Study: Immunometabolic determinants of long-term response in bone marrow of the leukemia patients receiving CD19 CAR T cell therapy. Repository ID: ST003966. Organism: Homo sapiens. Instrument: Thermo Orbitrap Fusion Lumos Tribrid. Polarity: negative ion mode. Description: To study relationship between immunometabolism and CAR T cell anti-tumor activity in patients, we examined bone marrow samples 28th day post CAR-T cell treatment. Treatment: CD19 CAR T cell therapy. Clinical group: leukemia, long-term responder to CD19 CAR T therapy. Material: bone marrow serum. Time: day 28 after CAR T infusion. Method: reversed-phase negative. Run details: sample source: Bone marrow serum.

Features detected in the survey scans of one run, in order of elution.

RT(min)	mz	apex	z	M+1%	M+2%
8.58	269.022	4.0e5	-	-	-
8.58	299.033	2.6e5	-	-	-
8.58	530.302	2.5e5	-	-	-
8.58	257.819	2.0e5	-	-	-
8.58	255.822	1.9e5	-	-	-
8.59	229.009	9.7e5	-	-	-
8.59	251.092	8.7e5	-	-	-
8.59	537.159	5.7e5	-	-	-
8.59	227.129	2.7e5	-	-	-
8.59	259.019	2.0e5	-	-	-
8.59	376.986	1.6e5	-	-	-
8.60	276.991	1.2e6	-	-	-
8.60	319.039	5.9e5	-	-	-
8.60	335.034	4.1e5	-	-	-
8.60	239.013	2.5e5	-	-	-
8.60	237.016	2.5e5	-	-	-
8.60	531.010	2.4e5	-	-	-
8.60	191.013	1.8e5	-	-	-
8.60	613.034	1.7e5	-	-	-
8.60	311.033	1.6e5	-	-	-
8.61	319.002	1.1e6	-	-	-
8.61	305.023	1.1e6	-	-	-
8.61	214.994	9.5e5	-	-	-
8.61	292.986	6.9e5	-	-	-
8.61	495.297	5.1e5	-	-	-
8.61	347.033	4.1e5	-	-	-
8.61	315.181	4.0e5	-	-	-
8.61	623.344	3.8e5	-	-	-
8.61	188.998	3.2e5	-	-	-
8.61	571.023	1.6e5	-	-	-
8.61	181.008	1.6e5	-	-	-
8.62	162.999	3.5e5	-	-	-
8.62	474.029	3.5e5	-	-	-
8.62	178.297	3.5e5	-	-	-
8.62	409.051	2.1e5	-	-	-
8.62	461.044	2.0e5	-	-	-
8.62	171.007	1.9e5	-	-	-
8.62	357.037	1.9e5	-	-	-
8.62	444.995	1.8e5	-	-	-
8.62	349.049	1.7e5	-	-	-
